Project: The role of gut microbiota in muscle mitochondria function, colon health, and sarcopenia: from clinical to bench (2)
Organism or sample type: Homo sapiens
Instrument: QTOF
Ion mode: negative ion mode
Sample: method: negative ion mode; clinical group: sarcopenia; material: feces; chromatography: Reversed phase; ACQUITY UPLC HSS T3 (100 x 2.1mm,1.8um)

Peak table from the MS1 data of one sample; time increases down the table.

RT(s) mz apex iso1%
12 197.962 3.9e2 -
12 155.977 3.3e2 -
13 447.916 2.8e2 -
22 197.963 2.3e2 -
25 628.871 3.3e2 -
26 103.977 3.2e2 -
30 155.977 3.0e2 -
31 628.871 3.2e2 -
36 628.871 3.3e2 -
41 523.016 1.3e3 -
41 205.001 5.7e2 -
41 365.030 3.9e2 -
41 287.110 1.3e3 -
41 143.991 1.3e3 -
41 540.989 1.2e3 31
41 301.976 9.3e2 -
41 162.940 8.8e2 -
41 399.953 7.6e2 -
41 227.101 4.6e2 -
41 481.957 3.4e2 -
42 61.989 1.8e3 -
42 336.970 1.3e3 -
42 497.931 9.7e2 -
42 463.007 6.3e2 -
42 450.948 6.3e2 -
42 734.943 5.5e2 -
42 736.942 3.9e2 -
42 243.075 1.4e3 -
42 158.989 1.3e3 -
42 636.966 1.3e3 39
42 592.932 1.2e3 -
42 434.946 1.2e3 -
42 254.967 1.0e3 -
42 238.993 8.8e2 -
42 576.957 7.4e2 -
42 690.908 5.8e2 -
42 532.923 5.6e2 -
42 285.026 5.6e2 -
42 452.919 4.9e2 -
42 483.063 4.1e2 -
42 581.039 3.8e2 -
43 330.870 1.3e3 -
43 98.957 9.4e2 -
43 548.899 8.0e2 -
43 232.893 6.9e2 -
43 594.930 6.1e2 -
43 428.847 5.7e2 -
43 374.904 5.3e2 -
43 498.950 4.3e2 -
43 317.146 1.1e3 -
43 276.928 9.3e2 -
43 273.038 6.5e2 -
43 194.936 4.9e2 -
44 385.086 7.1e2 -
44 246.048 6.0e2 -
44 103.052 5.6e2 -
44 169.986 3.1e2 -
44 116.973 7.9e2 -
44 134.944 7.7e2 -
44 372.935 6.4e2 -
44 214.020 5.0e2 -
44 328.898 2.7e2 -
45 218.067 1.8e3 -
45 110.985 1.8e3 -
45 80.966 1.7e3 -
45 110.900 1.6e3 -
45 185.022 1.4e3 -
45 216.035 1.1e3 -
45 192.958 6.9e2 -
45 213.008 6.9e2 -
45 274.958 6.7e2 -
45 155.002 6.6e2 -
45 320.990 6.5e2 -
45 154.018 5.5e2 -
45 124.007 4.6e2 -
45 195.051 4.5e2 -
45 264.073 4.3e2 -
45 225.007 4.1e2 -
45 358.041 3.9e2 -
45 132.991 3.6e2 -
45 276.955 3.1e2 -
45 328.028 1.3e3 -
45 360.051 1.1e3 -
45 359.015 1.0e3 -
45 170.997 1.0e3 -
45 262.074 9.2e2 -
45 441.015 8.7e2 -
45 284.030 8.2e2 -
45 158.038 6.4e2 -
45 414.075 5.7e2 -
45 260.062 5.5e2 -
45 374.930 4.4e2 -
45 316.099 4.3e2 -
45 159.033 4.2e2 -
45 187.010 4.2e2 -
45 289.106 3.7e2 -
45 257.033 3.5e2 -
45 74.025 3.2e2 -
46 426.005 8.5e2 -
46 326.013 7.3e2 -
46 470.911 7.2e2 -
46 173.013 4.9e2 -
46 472.908 4.8e2 -
46 423.990 4.3e2 -
46 478.981 1.6e3 -
46 218.040 1.4e3 -
46 281.978 1.3e3 -
46 186.018 1.1e3 -
46 314.979 5.2e2 -
46 412.956 5.0e2 -
46 523.979 4.5e2 -
46 170.044 4.3e2 -
46 479.947 3.1e2 -
47 548.898 1.8e3 -
47 254.968 1.5e3 -
47 592.932 1.2e3 -
47 336.969 1.2e3 -
47 244.068 1.1e3 -
47 646.874 1.1e3 -
47 434.946 1.1e3 -
47 452.919 8.4e2 -
47 532.924 7.5e2 -
47 354.943 7.0e2 -
47 272.065 5.7e2 -
47 440.021 5.6e2 -
47 690.909 5.3e2 -
47 243.038 4.7e2 -
47 355.100 3.7e2 -
47 200.033 1.7e3 -
47 214.049 1.6e3 -
47 258.083 9.5e2 -
47 178.072 4.0e2 -
48 212.033 1.1e3 -
48 183.126 9.3e2 -
48 181.072 4.5e2 -
48 71.014 1.5e3 -
48 244.166 1.3e3 -
48 142.051 1.1e3 -
48 184.061 8.8e2 -
48 198.076 8.2e2 -
48 223.138 7.6e2 -
48 280.103 5.4e2 -
48 288.110 3.6e2 -
49 113.025 1.7e3 -
49 149.046 1.6e3 -
49 144.066 1.5e3 -
49 337.161 1.4e3 -
49 304.104 1.1e3 -
49 341.108 1.1e3 -
49 132.067 1.1e3 -
49 80.039 1.0e3 -
49 253.091 9.9e2 -
49 203.104 9.3e2 -
49 333.129 7.3e2 -
49 83.014 6.8e2 -
49 299.135 6.8e2 -
49 335.145 6.8e2 -
49 124.041 3.7e2 -
49 164.986 1.7e3 -
49 121.041 1.5e3 -
49 251.077 1.5e3 -
49 221.067 1.4e3 -
49 318.129 1.3e3 -
49 334.074 1.3e3 -
49 122.025 1.1e3 -
49 227.114 1.1e3 -
49 156.067 1.0e3 -
49 131.035 9.9e2 -
49 84.046 9.6e2 -
49 217.119 8.7e2 -
49 160.062 8.6e2 -
49 303.120 8.0e2 -
49 215.103 7.4e2 -
49 237.061 7.4e2 -
49 185.093 6.5e2 -
49 220.040 5.7e2 -
49 305.135 5.0e2 -
49 186.040 4.6e2 -
49 209.066 4.3e2 -
49 112.041 4.0e2 -
49 275.124 3.3e2 -
49 463.156 3.1e2 -
50 191.056 1.8e3 -
50 85.030 1.7e3 -
50 130.051 1.6e3 -
50 132.031 1.5e3 -
50 187.109 1.3e3 -
50 260.078 1.3e3 -
50 105.019 1.1e3 -
50 526.177 8.7e2 -
50 201.088 7.4e2 -
50 73.030 7.1e2 -
50 480.180 6.7e2 -
50 258.058 6.4e2 -
50 484.166 5.7e2 -
50 127.040 5.2e2 -
50 382.134 5.0e2 -
50 281.088 4.8e2 -
50 231.099 4.8e2 -
50 195.051 4.7e2 -
